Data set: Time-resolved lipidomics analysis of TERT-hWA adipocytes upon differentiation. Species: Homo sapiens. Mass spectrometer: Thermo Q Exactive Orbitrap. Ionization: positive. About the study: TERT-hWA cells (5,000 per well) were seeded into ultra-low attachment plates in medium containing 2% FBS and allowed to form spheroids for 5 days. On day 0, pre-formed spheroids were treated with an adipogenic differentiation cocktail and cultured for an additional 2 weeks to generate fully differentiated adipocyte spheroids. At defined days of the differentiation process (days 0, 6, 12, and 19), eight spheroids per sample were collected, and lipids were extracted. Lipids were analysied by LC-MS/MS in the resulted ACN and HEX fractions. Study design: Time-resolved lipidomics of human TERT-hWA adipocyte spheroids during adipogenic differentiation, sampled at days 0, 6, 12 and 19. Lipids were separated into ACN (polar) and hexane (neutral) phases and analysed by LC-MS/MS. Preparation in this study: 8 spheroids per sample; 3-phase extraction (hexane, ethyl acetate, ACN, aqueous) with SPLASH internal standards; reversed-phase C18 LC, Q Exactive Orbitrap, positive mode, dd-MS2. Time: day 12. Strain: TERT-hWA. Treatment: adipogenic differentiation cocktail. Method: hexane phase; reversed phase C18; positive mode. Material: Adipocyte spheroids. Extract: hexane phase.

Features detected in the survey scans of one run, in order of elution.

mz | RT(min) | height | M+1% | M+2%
637.4816 | 10.43 | 2.1e5 | 39 | -
632.5256 | 10.43 | 1.7e5 | - | -
834.2204 | 10.43 | 1.5e5 | 78 | 67
717.4516 | 10.43 | 8.4e4 | - | -
641.8383 | 10.43 | 5.4e4 | - | -
545.4576 | 10.43 | 4.9e4 | - | -
556.5298 | 10.43 | 4.9e4 | - | -
651.8675 | 10.43 | 4.2e4 | - | -
319.2244 | 10.43 | 3.8e4 | - | -
350.9875 | 10.43 | 3.6e4 | - | -
380.2800 | 10.43 | 3.3e4 | - | -
313.1622 | 10.43 | 3.1e4 | - | -
383.2046 | 10.48 | 2.5e5 | - | -
590.5148 | 10.48 | 6.9e4 | - | -
616.8165 | 10.48 | 6.3e4 | - | -
838.8391 | 10.48 | 4.8e4 | - | -
694.8329 | 10.48 | 4.2e4 | - | -
479.3939 | 10.48 | 4.0e4 | - | -
381.3413 | 10.48 | 3.1e4 | - | -
577.4237 | 10.52 | 3.0e5 | - | -
311.2576 | 10.52 | 2.7e5 | - | -
547.4722 | 10.52 | 2.0e5 | - | -
285.2424 | 10.52 | 6.3e4 | - | -
628.4992 | 10.52 | 4.3e4 | - | -
377.3269 | 10.52 | 3.3e4 | - | -
563.4671 | 10.56 | 3.9e5 | 37 | -
748.4568 | 10.56 | 6.9e4 | - | -
269.2101 | 10.56 | 6.2e4 | - | -
251.1277 | 10.56 | 4.1e4 | - | -
708.5944 | 10.61 | 1.3e5 | - | -
580.4941 | 10.61 | 1.3e5 | - | -
572.4877 | 10.61 | 8.4e4 | - | -
586.4536 | 10.61 | 6.2e4 | - | -
513.4196 | 10.61 | 5.7e4 | - | -
301.1620 | 10.61 | 4.9e4 | - | -
511.4725 | 10.61 | 4.0e4 | - | -
607.3907 | 10.65 | 3.6e5 | - | -
745.4909 | 10.65 | 3.1e5 | 52 | -
821.4094 | 10.65 | 3.1e5 | 53 | -
743.3921 | 10.65 | 3.0e5 | 38 | -
784.5253 | 10.65 | 2.4e5 | 35 | -
721.5078 | 10.65 | 2.0e5 | - | -
889.3955 | 10.65 | 1.7e5 | - | -
777.5684 | 10.65 | 1.4e5 | - | -
706.4944 | 10.65 | 1.4e5 | 50 | -
709.5662 | 10.65 | 1.3e5 | - | -
763.5531 | 10.65 | 1.1e5 | - | -
749.5383 | 10.65 | 9.1e4 | - | -
974.8078 | 10.65 | 8.6e4 | - | -
780.6348 | 10.65 | 7.2e4 | - | -
571.4612 | 10.65 | 6.4e4 | - | -
740.7649 | 10.65 | 5.9e4 | - | -
819.5312 | 10.70 | 2.5e5 | 54 | -
796.5631 | 10.70 | 1.7e5 | 52 | -
648.4279 | 10.70 | 1.5e5 | - | -
680.3843 | 10.70 | 1.3e5 | - | -
551.2972 | 10.70 | 1.0e5 | - | -
663.5630 | 10.70 | 9.7e4 | - | -
957.3835 | 10.70 | 7.9e4 | - | -
283.2263 | 10.70 | 7.8e4 | - | -
393.2880 | 10.70 | 7.7e4 | - | -
997.5711 | 10.70 | 7.4e4 | - | -
818.7814 | 10.70 | 6.4e4 | - | -
604.7905 | 10.70 | 5.8e4 | - | -
261.1308 | 10.70 | 4.4e4 | - | -
274.1647 | 10.70 | 4.2e4 | - | -
627.4780 | 10.74 | 2.9e5 | 45 | -
1075.7121 | 10.74 | 1.9e5 | 102 | 25
796.5277 | 10.74 | 1.0e5 | - | -
877.5693 | 10.74 | 6.4e4 | - | -
963.5881 | 10.74 | 6.2e4 | - | -
272.2585 | 10.74 | 5.4e4 | - | -
271.2269 | 10.74 | 4.4e4 | - | -
608.5257 | 10.79 | 2.8e5 | 47 | -
670.1499 | 10.79 | 5.9e4 | - | -
528.4989 | 10.84 | 7.4e4 | - | -
272.9445 | 10.84 | 5.2e4 | - | -
429.8438 | 10.84 | 3.9e4 | - | -
280.1755 | 10.84 | 3.6e4 | - | -
613.4811 | 10.88 | 1.6e5 | - | -
606.7873 | 10.88 | 4.9e4 | - | -
674.7753 | 10.88 | 4.5e4 | - | -
762.8198 | 10.88 | 3.7e4 | - | -
284.9933 | 10.88 | 3.2e4 | - | -
278.2693 | 10.88 | 3.1e4 | - | -
629.4564 | 10.93 | 4.0e5 | 41 | -
566.4791 | 10.93 | 9.5e4 | - | -
533.4549 | 10.93 | 6.3e4 | - | -
571.4351 | 10.93 | 5.9e4 | - | -
504.8606 | 10.93 | 5.3e4 | - | -
615.4878 | 10.93 | 4.8e4 | - | -
594.5107 | 10.93 | 4.4e4 | - | -
332.8399 | 10.93 | 4.2e4 | - | -
400.9032 | 10.93 | 3.8e4 | - | -
294.1913 | 10.93 | 3.4e4 | - | -
265.1800 | 10.93 | 3.1e4 | - | -
1072.3087 | 10.97 | 2.0e5 | 107 | 108
359.8590 | 11.02 | 3.9e4 | - | -
260.1939 | 11.02 | 3.3e4 | - | -
319.2842 | 11.02 | 2.9e4 | - | -
